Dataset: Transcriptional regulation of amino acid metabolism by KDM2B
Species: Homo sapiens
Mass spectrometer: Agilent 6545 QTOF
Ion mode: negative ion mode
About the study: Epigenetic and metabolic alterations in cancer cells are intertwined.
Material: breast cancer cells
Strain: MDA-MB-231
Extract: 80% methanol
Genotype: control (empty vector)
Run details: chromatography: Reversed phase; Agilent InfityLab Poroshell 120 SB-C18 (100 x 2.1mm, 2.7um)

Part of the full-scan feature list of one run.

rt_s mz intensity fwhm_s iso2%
1007 315.2538 1.7e5 7 -
1007 144.9907 9.7e4 10 -
1007 285.2436 9.1e4 5 -
1009 413.0246 4.2e4 41 -
1010 249.1495 1.1e5 2 -
1011 146.0111 4.9e4 182 -
1012 291.0069 1.3e5 3 -
1012 416.3386 5.7e4 3 -
1012 588.2980 4.2e4 8 -
1014 538.3157 7.2e4 9 -
1015 247.0585 2.1e5 5 -
1015 451.0024 3.9e4 2 -
1015 291.0658 1.5e5 10 -
1016 247.0281 1.9e5 4 -
1018 206.0164 9.4e4 8 -
1018 145.0280 9.7e4 9 -
1019 313.2382 2.4e5 4 -
1019 500.2778 1.6e5 4 -
1019 423.3267 3.7e4 6 -
1020 283.2278 5.1e4 4 -
1020 343.2493 4.3e4 9 -
1020 273.1270 4.1e4 5 -
1020 385.0113 3.7e4 8 -
1021 321.1745 6.7e4 7 -
1021 588.3308 6.6e4 5 -
1021 419.0324 6.1e4 159 -
1021 337.1998 5.1e4 3 -
1021 371.0149 4.4e4 77 -
1021 413.0247 3.8e4 38 -
1021 315.2178 4.2e4 2 -
1023 164.8350 7.3e4 96 -
1023 199.8043 6.9e4 35 -
1023 451.0388 4.6e4 5 -
1023 160.8408 2.1e5 188 -
1023 162.8380 2.1e5 139 -
1023 197.8071 1.6e5 45 -
1023 195.8100 1.5e5 17 -
1024 451.0025 3.7e4 9 -
1025 180.9880 5.0e4 5 -
1026 175.0196 3.2e5 23 -
1028 329.2338 3.7e4 5 -
1029 315.2536 9.9e4 7 -
1029 180.8988 6.1e4 5 -
1029 146.0109 4.9e4 10 -
1029 221.8511 3.8e4 27 -
1030 136.9085 3.9e4 17 -
1031 315.0274 3.7e4 41 -
1031 497.0245 4.4e4 65 -
1032 451.0383 4.7e4 7 -
1032 417.0169 4.0e4 9 -
1033 443.3497 1.6e5 4 9
1034 257.2122 2.2e5 4 -
1034 283.2278 5.0e4 4 -
1034 321.2102 3.7e4 8 -
1035 379.1568 8.1e4 16 -
1035 451.0026 4.0e4 9 -
1036 397.2270 2.2e5 6 -
1037 273.1271 3.7e4 6 -
1038 297.2432 2.2e5 4 -
1039 540.3324 1.5e5 5 -
1042 317.2337 4.1e4 4 -
1042 339.2152 7.1e4 5 -
1042 146.0108 4.8e4 14 -
1043 383.3172 4.0e4 6 -
1043 529.0312 3.8e4 58 -
1043 327.2540 7.5e4 4 -
1043 451.0385 3.8e4 5 -
1045 421.2270 8.2e4 7 -
1045 441.2525 8.3e4 7 -
1046 465.2894 7.3e4 6 -
1047 297.2435 3.5e5 4 -
1047 188.9323 4.3e4 16 -
1047 343.2493 4.2e4 4 -
1048 102.9553 1.1e5 142 -
1048 377.2732 4.3e4 85 -
1048 452.2794 3.7e4 3 -
1049 299.2595 2.1e5 4 -
1049 283.2278 1.7e5 4 -
1050 451.3069 4.4e4 4 -
1051 485.2784 4.1e4 6 -
1052 540.3323 2.8e5 5 -
1052 566.3464 1.2e5 5 -
1052 451.0380 4.6e4 16 -
1052 313.2382 4.1e4 4 -
1053 323.1902 1.2e5 8 -
1054 349.0123 4.4e4 8 -
1054 522.2844 4.1e4 4 -
1056 273.1270 3.7e4 17 -
1058 285.2071 1.4e5 4 -
1058 613.3643 5.8e4 36 -
1058 433.3338 4.5e4 7 -
1058 146.0108 4.0e4 12 -
1059 299.2594 2.1e5 5 -
1059 343.2490 5.1e4 7 -
1059 413.0248 3.9e4 22 -
1060 146.0302 5.2e4 36 -
1060 478.2940 4.4e4 4 -
1061 495.3184 5.8e4 79 -
1061 349.0558 4.5e4 5 -
1061 363.0282 3.8e4 23 -
1061 439.0019 3.7e4 77 -
1062 180.9721 7.0e4 48 -
1064 331.0456 4.2e4 5 -
1065 566.3458 8.2e4 5 -
1066 341.2703 7.6e4 4 -
1069 335.1897 4.5e4 6 -
1069 397.0113 3.7e4 5 -
1070 805.5802 3.7e4 56 -
1070 637.5884 2.5e5 48 13
1071 283.0007 4.5e4 182 -
1071 367.2163 6.2e4 7 -
1071 429.0359 4.1e4 43 -
1073 804.5782 7.6e4 56 -
1073 161.0231 5.1e4 24 -
1073 397.0298 3.9e4 49 -
1074 417.3415 2.4e5 78 -
1074 400.3427 4.6e4 5 -
1074 473.2826 3.3e5 17 6
1074 451.0028 4.7e4 6 -
1075 365.2303 4.0e4 4 -
1077 571.4972 7.3e4 14 -
1077 391.2525 7.2e4 53 -
1079 553.4954 5.1e4 17 -
1080 393.1718 6.4e4 15 -
1081 303.0558 4.4e4 11 -
1081 381.3371 4.1e4 5 -
1081 327.1796 1.0e5 23 -
1082 525.3573 8.2e4 53 -
1082 367.2644 4.6e4 4 -
1082 459.3792 3.9e4 33 -
1083 129.0197 5.0e4 6 -
1083 331.0223 4.7e4 36 -
1084 399.2756 9.6e4 4 -
1084 501.0369 4.4e4 100 -
1085 431.3193 7.2e4 103 -
1085 451.0384 5.0e4 33 -
1085 613.4286 4.8e4 4 -
1085 449.0240 3.9e4 9 -
1085 527.3549 3.7e4 34 -
1085 285.2436 1.9e5 4 -
1085 489.3626 9.5e4 33 -
1086 173.0229 9.0e4 9 -
1086 418.3444 7.7e4 71 -
1086 333.0807 6.5e4 6 -
1086 283.0006 4.5e4 44 -
1088 385.3146 9.2e4 54 -
1088 613.3643 5.2e4 5 -
1088 627.3785 5.0e4 45 -
1088 357.2649 4.4e4 5 -
1089 273.1271 4.2e4 3 -
1089 200.9971 3.8e4 5 -
1090 435.2112 1.2e5 12 -
1090 355.2859 6.2e4 4 -
1090 579.0286 3.9e4 26 -
1090 116.9987 1.4e5 4 -
1091 610.5610 1.8e5 27 -
1091 537.3864 1.6e5 63 -
1091 192.9283 6.0e4 148 -
1091 465.0180 5.4e4 138 -
1091 615.4263 4.6e4 51 -
1091 509.3342 4.3e4 59 -
1091 614.4303 5.5e4 44 -
1091 303.0560 4.5e4 14 -
1093 308.0429 8.0e4 196 -
1093 551.4031 6.1e4 56 -
1093 353.0044 5.0e4 173 -
1093 431.0156 4.9e4 186 -
1094 117.0179 1.2e5 9 -
1094 367.2463 5.9e4 5 -
1094 395.0137 3.8e4 7 -
1095 611.5639 4.5e4 25 -
1095 361.0113 4.1e4 145 -
1095 185.0060 6.7e4 88 -
1095 587.4317 4.1e4 47 -
1096 571.4189 7.9e4 19 -
1096 630.4418 5.1e4 54 -
1096 631.4403 4.4e4 57 -
1096 479.0333 3.6e4 30 -
1096 599.5299 7.0e4 21 -
1096 128.9955 6.2e4 50 -
1096 381.0186 5.7e4 152 -
1096 483.0082 5.0e4 127 -
1096 363.0281 4.7e4 36 -
1096 500.4188 4.7e4 13 -
1096 586.4366 4.4e4 56 -
1097 501.4148 1.8e5 14 -
1097 284.2677 1.4e5 8 -
1097 329.2696 1.2e5 7 -
1097 491.3867 9.2e4 9 34
1097 612.4322 7.0e4 16 -
1097 613.4288 6.8e4 16 -
1097 415.0210 6.2e4 125 -
1097 405.2655 5.2e4 3 -
1097 447.0271 5.1e4 133 -
1097 486.2919 3.9e4 7 -
1098 345.2817 1.1e5 9 -
1098 429.1943 9.5e4 7 -
1098 570.4230 6.1e4 38 -
1098 351.2521 5.2e4 8 -
1098 401.3096 5.0e4 66 -
